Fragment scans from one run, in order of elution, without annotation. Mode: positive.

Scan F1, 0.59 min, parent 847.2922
m/z (Th) = 85.0279 97.0289 127.0391 145.0497 146.0537 163.0603 164.0638 289.0924 325.1132 326.1176 327.1187
RA = 0.11 0.04 0.14 0.78 0.05 1.00 0.08 0.07 0.63 0.09 0.02

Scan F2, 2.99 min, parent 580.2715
m/z (Th) = 84.0453 101.0721 116.0707 129.0661 129.1012 136.0737 138.0549 181.0957 199.1101 209.0921 212.1037 213.1233 214.1255 222.0865 240.0979 257.1247 285.1205 323.1716 340.1686 351.1308 368.1560 369.1588
RA = 0.03 0.08 0.12 0.03 0.03 0.04 0.07 0.03 0.04 0.04 0.09 1.00 0.10 0.04 0.19 0.11 0.03 0.03 0.04 0.07 0.21 0.04

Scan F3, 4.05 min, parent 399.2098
m/z (Th) = 86.0986 91.0553 120.0795 207.0552 255.1232 321.1613 374.6896 393.2087 396.1949 396.7023 397.2011 399.2069
RA = 0.17 0.12 0.16 0.17 0.13 0.12 0.15 0.15 0.15 0.45 0.19 1.00

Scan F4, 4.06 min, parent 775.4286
m/z (Th) = 84.0464 86.0970 120.0808 136.0787 187.1078 202.0878 207.0632 215.1426 244.0922 315.1331 401.2076 775.4304
RA = 0.01 0.01 0.02 0.01 0.01 0.02 0.01 0.01 0.02 0.01 0.01 1.00

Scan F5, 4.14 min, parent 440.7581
m/z (Th) = 84.0456 89.0614 110.0732 116.0694 133.0861 163.0272 233.0689 257.1394 277.0993 305.1631 349.1869 396.1968 405.2058 418.2204 418.7212 419.2218
RA = 0.42 0.52 0.46 0.32 1.00 0.34 0.60 0.48 0.57 0.61 0.77 0.38 0.41 0.33 0.31 0.33

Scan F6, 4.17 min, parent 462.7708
m/z (Th) = 89.0586 116.0699 120.0790 133.0874 145.0167 155.0809 163.0269 207.0509 211.0907 215.1382 261.1287 277.0986 302.1526 305.1587 307.1079 349.1811 393.2139 405.2089 437.2378 440.2286 449.2283 460.2159
RA = 0.43 0.28 0.31 0.30 0.31 0.56 0.28 0.45 0.49 0.49 0.31 0.52 0.27 0.35 0.28 0.29 0.44 0.47 0.69 1.00 0.35 0.34

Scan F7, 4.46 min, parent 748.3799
m/z (Th) = 104.0532 120.0812 136.0751 205.0977 216.1037 217.1194 218.1233 227.1043 318.1832 329.1825 348.1591 368.1583 436.2201 442.1932 443.1943 453.2460 481.2480 555.2791 556.2825 594.3290 686.3215 687.3233
RA = 0.07 0.26 0.13 0.07 0.07 1.00 0.20 0.12 0.13 0.09 0.11 0.24 0.08 0.23 0.08 0.15 0.07 0.25 0.08 0.08 0.16 0.07

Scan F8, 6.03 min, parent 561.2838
m/z (Th) = 142.9388 145.1075 401.3409 559.2651 561.2829
RA = 0.13 0.01 0.01 0.04 1.00

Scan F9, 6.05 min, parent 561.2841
m/z (Th) = 142.9382 559.2698 561.2837
RA = 0.15 0.04 1.00

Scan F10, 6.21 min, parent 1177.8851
m/z (Th) = 339.2683 357.2791 358.2827 359.2855 375.2892 376.2930
RA = 0.03 1.00 0.26 0.03 0.10 0.03

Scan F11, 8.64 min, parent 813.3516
m/z (Th) = 146.9819 150.9997 184.0737 185.0775 257.0264 341.3069 347.2925 437.2915 459.2743 460.2756 477.2830 478.2890 519.2936 520.2928 579.3156 580.3165 759.5370 811.6658 813.3502
RA = 0.02 0.10 1.00 0.07 0.06 0.03 0.03 0.07 0.10 0.03 0.12 0.03 0.05 0.02 0.11 0.04 0.05 0.02 0.11

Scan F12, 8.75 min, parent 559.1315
m/z (Th) = 223.0661 225.0401 357.0680 559.1321
RA = 0.04 0.03 0.04 1.00

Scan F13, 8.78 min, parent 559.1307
m/z (Th) = 357.0644 486.4274 559.1308
RA = 0.05 0.04 1.00

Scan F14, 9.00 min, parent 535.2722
m/z (Th) = 184.8887 281.2953 282.2792 435.2564 447.2168 448.2285 461.2384 506.2312 507.2733 508.2793 509.2816 533.2531 535.2713
RA = 0.04 0.03 0.05 0.03 0.04 0.02 0.04 0.03 0.07 0.04 0.02 0.02 1.00

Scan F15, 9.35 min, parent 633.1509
m/z (Th) = 184.8893 223.0635 226.9512 264.2711 299.0639 355.0719 357.0665 633.1508
RA = 0.05 0.04 0.03 0.03 0.04 0.03 0.06 1.00

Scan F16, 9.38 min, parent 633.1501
m/z (Th) = 184.0730 184.8913 226.9502 264.2755 286.0116 356.0744 357.0713 633.1503
RA = 0.02 0.02 0.03 0.02 0.02 0.03 0.06 1.00

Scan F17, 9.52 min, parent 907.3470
m/z (Th) = 184.0752 283.0179 305.9782 907.3501
RA = 0.01 0.02 0.02 1.00

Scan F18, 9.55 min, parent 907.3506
m/z (Th) = 184.0714 283.0229 305.9845 337.2724 907.3499
RA = 0.01 0.02 0.02 0.01 1.00

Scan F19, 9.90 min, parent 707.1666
m/z (Th) = 132.9844 184.0739 184.8873 200.9541 226.9503 285.0085 342.7738 356.0677 357.0661 431.0898 707.1664
RA = 0.02 0.09 0.03 0.02 0.02 0.01 0.02 0.03 0.03 0.02 1.00

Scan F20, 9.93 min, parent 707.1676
m/z (Th) = 158.9678 184.0741 200.9549 216.9196 223.0589 226.9533 300.0606 357.0659 377.7384 705.4943 705.5481 707.1666
RA = 0.01 0.09 0.02 0.01 0.01 0.02 0.01 0.03 0.01 0.02 0.01 1.00

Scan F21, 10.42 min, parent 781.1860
m/z (Th) = 175.0333 184.0720 200.9525 216.9225 218.9188 223.0607 224.0647 226.9515 299.0595 301.0653 355.0738 356.0723 357.0733 359.0319 360.0283 361.0238 429.0901 601.5058 725.8386 781.1857
RA = 0.02 0.03 0.02 0.06 0.02 0.02 0.03 0.04 0.02 0.02 0.06 0.05 0.03 0.02 0.03 0.02 0.02 0.02 0.02 1.00

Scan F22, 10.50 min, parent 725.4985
m/z (Th) = 80.9482 90.9759 137.0580 158.9633 200.9548 216.9239 218.9186 226.9508 685.4322 686.4492 725.4973
RA = 0.08 0.07 0.04 0.12 0.05 0.15 0.08 0.22 0.13 0.06 1.00

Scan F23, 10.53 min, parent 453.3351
m/z (Th) = 80.9476 90.9771 132.9868 184.8882 187.0372 188.0399 205.0461 216.9198 453.3376
RA = 0.05 0.12 0.03 0.03 1.00 0.19 0.11 0.04 0.09

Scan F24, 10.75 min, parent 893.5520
m/z (Th) = 158.9633 216.9216 218.9185 226.9531 352.8950 539.2416 540.2446 541.2512 583.2302 614.2402 615.2571 616.2669 617.2639 893.5504
RA = 0.03 0.06 0.03 0.07 0.03 1.00 0.40 0.09 0.03 0.03 0.13 0.08 0.02 0.28

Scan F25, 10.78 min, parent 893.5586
m/z (Th) = 226.9480 538.2336 539.2422 540.2463 541.2417 583.2315 614.2481 615.2593 616.2619 617.2701 893.5526
RA = 0.05 0.02 1.00 0.41 0.05 0.04 0.03 0.20 0.09 0.02 0.36

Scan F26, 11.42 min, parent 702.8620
m/z (Th) = 90.9780 132.9868 158.9640 226.9516 227.9546 362.9240 430.9138 700.5870
RA = 0.05 0.04 0.26 1.00 0.06 0.17 0.06 0.04

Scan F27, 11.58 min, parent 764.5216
m/z (Th) = 101.0712 158.9627 216.9200 218.9199 226.9526 627.3091 764.5249
RA = 0.12 0.14 0.05 0.10 0.42 0.05 1.00

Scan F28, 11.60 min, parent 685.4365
m/z (Th) = 216.9225 685.4357
RA = 0.01 1.00

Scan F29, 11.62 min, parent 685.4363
m/z (Th) = 685.4359
RA = 1.00

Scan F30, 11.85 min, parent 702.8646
m/z (Th) = 90.9772 158.9644 226.9527 294.9379 362.9247 430.9089
RA = 0.09 0.27 1.00 0.04 0.15 0.05

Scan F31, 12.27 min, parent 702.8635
m/z (Th) = 90.9775 158.9641 216.9233 226.9518 227.9543 294.9407 362.9258 430.9116
RA = 0.08 0.20 0.03 1.00 0.04 0.05 0.14 0.06

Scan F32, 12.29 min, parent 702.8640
m/z (Th) = 90.9767 158.9645 200.9526 216.9225 226.9514 227.9545 228.9571 294.9382 362.9259 430.9135
RA = 0.06 0.23 0.02 0.02 1.00 0.03 0.03 0.05 0.16 0.09

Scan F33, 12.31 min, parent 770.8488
m/z (Th) = 90.9773 158.9644 184.0739 226.9518 227.9539 294.9379 362.9258 430.9135
RA = 0.04 0.19 0.03 1.00 0.03 0.07 0.26 0.16

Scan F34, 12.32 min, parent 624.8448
m/z (Th) = 90.9767 158.9646 200.9516 216.9239 218.9187 226.9520 227.9528 284.9127 336.9275 404.9176 472.9016 475.9926 477.9853 503.3089 540.0052 540.8950 541.0062 558.0201 622.0294 623.0307
RA = 0.09 0.29 0.39 0.13 0.08 0.55 0.03 0.03 0.14 0.02 0.05 0.05 0.02 0.04 0.08 0.02 0.03 0.03 1.00 0.20

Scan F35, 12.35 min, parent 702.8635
m/z (Th) = 90.9768 158.9645 184.0732 226.9520 227.9558 294.9388 362.9260 430.9130
RA = 0.05 0.33 0.02 1.00 0.05 0.03 0.16 0.05

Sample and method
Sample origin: Kyphosus
Mass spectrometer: maXis
Material: gut digesta
Method: polar C18, ESI positive, DDA, maXis HD
Gut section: midgut 2
Extract: 50% MeOH/H2O
Data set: Fishgut Samples from Kona June 2019
